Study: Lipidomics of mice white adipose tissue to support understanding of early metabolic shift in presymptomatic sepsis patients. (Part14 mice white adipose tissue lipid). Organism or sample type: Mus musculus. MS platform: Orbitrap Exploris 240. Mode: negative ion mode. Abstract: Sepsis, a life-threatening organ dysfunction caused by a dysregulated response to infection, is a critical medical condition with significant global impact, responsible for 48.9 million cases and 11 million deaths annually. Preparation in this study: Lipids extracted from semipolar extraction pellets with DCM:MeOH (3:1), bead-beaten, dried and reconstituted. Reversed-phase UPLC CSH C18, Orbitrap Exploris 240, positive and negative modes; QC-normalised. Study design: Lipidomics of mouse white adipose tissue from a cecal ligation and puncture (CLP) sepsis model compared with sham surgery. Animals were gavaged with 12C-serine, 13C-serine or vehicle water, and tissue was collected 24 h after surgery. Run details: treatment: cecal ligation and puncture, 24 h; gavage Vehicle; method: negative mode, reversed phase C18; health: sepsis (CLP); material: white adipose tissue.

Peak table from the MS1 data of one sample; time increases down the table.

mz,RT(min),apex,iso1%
929.693,14.46,1.4e5,44
1483.209,14.46,1.3e5,-
224.027,14.47,1.0e6,11
225.025,14.47,7.7e5,-
297.047,14.47,7.5e5,-
240.058,14.47,5.3e5,-
241.057,14.47,4.6e5,-
1421.345,14.47,3.8e5,97
387.097,14.47,3.7e5,42
1100.274,14.47,3.3e5,82
1234.258,14.47,3.0e5,86
1099.273,14.47,2.5e5,-
1410.321,14.47,2.3e5,62
306.919,14.47,1.6e5,-
1173.289,14.47,1.5e5,91
1408.324,14.47,1.5e5,90
582.880,14.47,1.3e5,-
1474.206,14.49,9.2e5,126
1340.264,14.50,1.4e5,-
873.706,14.51,3.4e5,54
760.607,14.52,7.6e5,47
684.589,14.52,7.2e5,36
771.479,14.52,3.4e5,55
781.508,14.52,3.2e5,60
791.536,14.52,2.2e5,59
705.598,14.52,1.9e5,62
502.138,14.54,1.8e5,-
219.845,14.55,3.1e5,-
263.889,14.55,1.8e5,-
207.837,14.56,2.9e5,-
205.840,14.56,2.7e5,-
1361.210,14.56,2.2e5,128
1285.194,14.56,1.8e5,77
217.866,14.56,1.4e5,-
215.868,14.57,2.1e5,-
1157.167,14.59,6.0e5,108
695.638,14.59,2.8e5,33
1342.198,14.61,1.0e6,89
1340.193,14.61,6.3e5,114
1350.232,14.61,5.1e5,116
1233.257,14.61,4.5e5,103
1331.306,14.61,4.3e5,111
1303.242,14.61,1.6e5,77
1360.262,14.61,1.5e5,-
1332.171,14.62,4.7e5,93
1330.173,14.62,2.6e5,100
668.620,14.62,2.4e5,43
1402.232,14.62,1.5e5,59
748.402,14.64,2.9e5,36
1097.202,14.64,2.4e5,96
229.921,14.64,1.6e5,-
221.843,14.65,2.2e5,-
706.636,14.66,2.1e5,40
712.646,14.67,3.0e5,49
387.097,14.68,1.5e5,-
1459.337,14.69,8.5e5,142
1486.354,14.69,7.1e5,115
670.591,14.69,7.0e5,46
224.027,14.69,6.5e5,8
297.047,14.69,5.8e5,-
225.025,14.69,4.2e5,-
697.610,14.69,3.7e5,46
1401.233,14.69,2.8e5,-
1397.235,14.69,2.7e5,-
240.059,14.69,2.6e5,-
1293.226,14.69,2.3e5,127
241.057,14.69,2.3e5,-
1175.289,14.69,2.1e5,66
748.607,14.69,1.6e5,54
796.682,14.69,1.4e5,51
1173.289,14.70,1.7e5,100
710.630,14.70,1.5e5,-
664.625,14.72,6.0e5,49
887.722,14.75,2.4e5,56
207.837,14.75,2.4e5,-
694.635,14.75,2.2e5,49
743.139,14.75,2.2e5,66
205.840,14.77,2.3e5,-
502.138,14.77,1.9e5,34
217.866,14.77,1.4e5,-
261.892,14.78,2.9e5,-
215.868,14.78,2.1e5,-
229.921,14.78,1.9e5,-
271.921,14.78,1.3e5,-
1398.236,14.79,3.7e5,111
794.432,14.80,3.8e5,47
784.403,14.80,3.8e5,47
713.575,14.80,3.2e5,45
785.536,14.80,1.5e5,50
493.242,14.82,1.6e5,-
492.109,14.82,1.3e5,25
1416.221,14.85,6.6e5,91
1187.251,14.85,5.1e5,113
1414.223,14.85,3.7e5,124
1424.251,14.85,2.8e5,116
1405.327,14.85,2.4e5,128
1406.193,14.85,2.2e5,93
1097.201,14.85,2.1e5,103
1158.168,14.86,6.8e5,96
1157.167,14.86,5.8e5,-
313.078,14.88,4.7e5,24
224.027,14.89,3.1e5,-
297.047,14.89,2.9e5,-
225.025,14.89,2.6e5,-
720.652,14.89,1.5e5,46
652.625,14.90,2.8e5,48
1340.267,14.91,2.4e5,-
783.523,14.94,5.8e5,45
773.494,14.94,4.9e5,50
793.552,14.94,3.3e5,54
707.613,14.94,3.1e5,49
808.612,14.94,1.5e5,77
678.641,14.95,7.2e5,43
1337.268,14.96,2.1e5,124
502.138,14.96,2.0e5,-
224.027,15.07,2.1e5,-
297.047,15.07,1.8e5,18
225.025,15.07,1.7e5,-
842.724,15.07,1.6e5,56
696.651,15.10,3.4e5,46
776.433,15.11,1.9e5,43
794.621,15.12,1.3e5,58
666.640,15.13,1.9e5,48
708.651,15.15,2.4e5,50
1472.966,15.18,2.7e5,-
1421.949,15.19,4.3e5,84
502.138,15.19,2.2e5,25
1469.946,15.23,6.3e5,91
224.027,15.24,1.8e5,-
225.025,15.24,1.4e5,-
1473.979,15.30,3.4e5,81
680.656,15.34,2.4e5,55
818.723,15.36,3.4e5,61
439.888,15.36,1.5e5,-
316.948,15.37,2.7e5,-
722.666,15.37,2.4e5,53
384.935,15.38,1.4e5,-
844.739,15.41,6.6e5,59
1423.965,15.43,2.3e5,82
1471.962,15.46,4.2e5,83
492.109,15.48,1.4e5,-
494.106,15.49,1.4e5,27
248.960,15.50,7.8e5,-
846.755,15.50,2.8e5,60
1475.994,15.51,2.6e5,83
371.901,15.51,2.0e5,-
804.465,15.51,1.5e5,38
297.869,15.53,1.3e5,-
343.995,15.56,1.8e5,-
224.027,15.58,1.4e5,-
297.047,15.58,1.4e5,22
846.755,15.60,2.5e5,53
219.845,15.63,5.1e5,-
377.272,15.64,1.5e5,-
210.950,15.65,2.3e5,-
221.842,15.67,3.6e5,-
255.822,15.68,1.6e5,-
1451.995,15.69,5.5e5,90
820.739,15.69,5.4e5,53
257.819,15.69,1.4e5,-
1473.977,15.69,1.4e5,86
846.755,15.71,8.8e5,63
1478.009,15.72,1.4e5,73
872.770,15.74,1.5e5,68
822.754,15.75,2.1e5,54
848.769,15.77,3.6e5,52
294.953,15.80,2.2e5,18
256.955,15.81,2.0e5,-
897.718,15.85,1.4e5,65
223.028,15.87,7.5e5,-
923.733,15.91,3.4e5,60
325.184,16.03,2.5e5,20
311.169,16.03,2.3e5,22
874.786,16.03,2.1e5,48
316.948,16.03,1.6e5,8
339.199,16.03,1.4e5,26
900.801,16.05,1.8e5,63
952.833,16.06,2.4e5,78
362.941,16.06,1.4e5,19
229.874,16.07,1.6e5,-
899.733,16.13,1.5e5,71
205.840,16.19,7.4e5,2
229.921,16.19,4.7e5,5
239.949,16.19,4.5e5,-
215.868,16.19,4.2e5,-
925.749,16.19,3.9e5,73
217.866,16.19,2.9e5,3
221.889,16.19,2.5e5,-
209.834,16.19,2.3e5,-
241.946,16.19,1.6e5,-
221.025,16.22,5.8e5,-
205.988,16.24,2.7e5,-
219.892,16.25,2.6e5,-
940.832,16.26,1.4e5,67
362.941,16.31,1.5e5,-
325.184,16.32,2.2e5,19
239.903,16.32,1.8e5,-
954.848,16.33,6.4e5,69
226.966,16.33,4.4e5,13
294.953,16.33,2.2e5,16
